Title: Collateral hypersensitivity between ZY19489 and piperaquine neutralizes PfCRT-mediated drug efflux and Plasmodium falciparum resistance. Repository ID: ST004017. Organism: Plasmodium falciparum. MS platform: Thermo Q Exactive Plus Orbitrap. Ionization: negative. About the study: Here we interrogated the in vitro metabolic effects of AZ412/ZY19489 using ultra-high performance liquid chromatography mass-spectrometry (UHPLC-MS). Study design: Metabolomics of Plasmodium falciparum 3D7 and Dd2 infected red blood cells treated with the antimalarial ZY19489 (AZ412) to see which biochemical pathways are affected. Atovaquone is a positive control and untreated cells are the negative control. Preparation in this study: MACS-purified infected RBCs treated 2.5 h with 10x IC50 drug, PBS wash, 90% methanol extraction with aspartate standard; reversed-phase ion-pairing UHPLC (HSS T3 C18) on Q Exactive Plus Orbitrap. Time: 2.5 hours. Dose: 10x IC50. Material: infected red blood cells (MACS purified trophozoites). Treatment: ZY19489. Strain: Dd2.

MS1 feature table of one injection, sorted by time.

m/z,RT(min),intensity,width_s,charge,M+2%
395.365,21.72,2.6e5,7,1,-
445.321,21.72,2.2e5,12,1,23
373.264,21.72,2.1e5,8,1,34
431.342,21.72,9.2e4,8,-,-
412.319,21.73,9.8e4,5,-,-
397.381,21.74,3.3e5,8,1,-
460.377,21.74,2.9e5,8,1,-
528.475,21.75,2.9e5,7,1,-
441.334,21.75,2.7e5,9,1,-
495.345,21.75,1.3e5,7,1,-
792.722,21.75,1.1e5,5,1,-
444.389,21.75,1.1e5,10,-,-
466.391,21.75,9.2e4,7,-,-
414.316,21.76,4.8e5,7,-,-
337.206,21.76,4.4e5,5,1,-
416.313,21.76,1.5e5,6,1,-
424.344,21.77,4.8e5,7,1,-
378.339,21.77,1.6e5,7,1,-
466.318,21.77,1.1e5,7,-,-
469.402,21.79,1.6e5,18,1,-
332.224,21.79,1.5e5,7,1,-
330.266,21.79,7.7e4,8,-,-
501.355,21.79,7.3e4,19,-,-
429.370,21.80,1.1e5,17,-,-
394.333,21.80,8.0e4,9,-,-
468.334,21.81,6.8e4,7,-,-
307.195,21.83,4.9e5,5,1,-
470.397,21.83,4.2e5,7,1,-
401.303,21.83,3.9e5,8,1,-
454.355,21.83,2.3e5,11,1,-
337.287,21.83,1.7e5,7,-,-
418.293,21.83,1.7e5,5,-,-
597.306,21.83,1.3e5,5,1,-
349.250,21.83,1.2e5,7,-,-
540.439,21.83,1.0e5,17,1,-
314.271,21.83,1.0e5,8,-,-
443.350,21.83,9.3e4,17,-,-
409.272,21.83,7.7e4,7,-,-
417.334,21.84,2.0e5,7,1,-
473.397,21.84,1.4e5,11,-,-
339.201,21.85,6.5e5,6,1,-
449.352,21.85,9.7e4,12,-,-
344.281,21.85,9.0e4,6,-,-
346.241,21.86,4.4e5,5,1,-
357.313,21.86,2.4e5,9,1,-
390.249,21.86,2.3e5,5,1,-
403.319,21.86,1.4e5,21,-,-
554.455,21.86,1.3e5,6,1,-
389.252,21.86,1.3e5,5,-,-
366.227,21.86,1.3e5,5,-,-
334.240,21.86,1.2e5,9,-,-
345.245,21.86,9.4e4,5,-,-
313.239,21.86,8.9e4,17,-,-
459.324,21.86,7.1e4,27,-,-
290.213,21.86,7.0e4,5,-,-
271.228,21.87,3.5e5,6,1,-
537.426,21.87,1.2e5,12,-,-
489.278,21.88,8.9e4,6,-,-
653.303,21.89,2.0e5,6,1,-
326.271,21.89,1.7e5,9,1,-
516.444,21.89,1.2e5,9,-,-
522.284,21.89,7.2e4,4,-,-
517.440,21.90,5.3e5,9,1,-
420.277,21.90,2.4e5,8,1,-
459.337,21.90,1.8e5,6,1,30
561.447,21.90,9.8e4,10,1,-
392.264,21.90,6.7e4,5,-,-
487.263,21.91,9.1e4,5,-,-
286.239,21.92,4.4e5,6,1,-
523.379,21.92,3.2e5,7,1,-
364.287,21.92,1.4e5,8,1,-
625.338,21.92,9.2e4,6,-,-
367.245,21.92,7.8e4,12,-,-
604.418,21.92,6.9e4,6,-,-
532.419,21.93,4.1e5,6,-,-
855.790,21.93,3.8e5,5,1,18
877.772,21.93,1.8e5,5,1,-
493.400,21.93,1.3e5,8,1,-
485.350,21.93,1.1e5,8,1,-
883.821,21.93,9.4e4,5,1,-
561.407,21.93,9.3e4,6,-,-
503.424,21.93,8.9e4,6,-,-
560.411,21.93,7.9e4,6,-,-
757.669,21.94,2.0e5,6,1,71
365.247,21.94,1.0e5,8,-,-
605.414,21.94,7.7e4,6,-,-
460.290,21.95,7.1e4,9,-,-
492.407,21.96,2.3e5,11,1,16
449.339,21.96,1.4e5,8,1,-
416.284,21.96,1.1e5,9,-,-
485.433,21.97,1.7e5,25,1,-
408.277,21.97,1.6e5,6,1,-
441.407,21.97,1.3e5,6,1,-
452.339,21.97,8.7e4,20,-,-
525.392,21.97,8.2e4,17,-,-
510.428,21.97,7.4e4,6,-,-
339.302,21.98,2.6e5,7,1,-
442.366,21.98,1.4e5,6,1,-
373.272,21.98,1.3e5,7,-,-
527.444,21.98,9.6e4,15,1,-
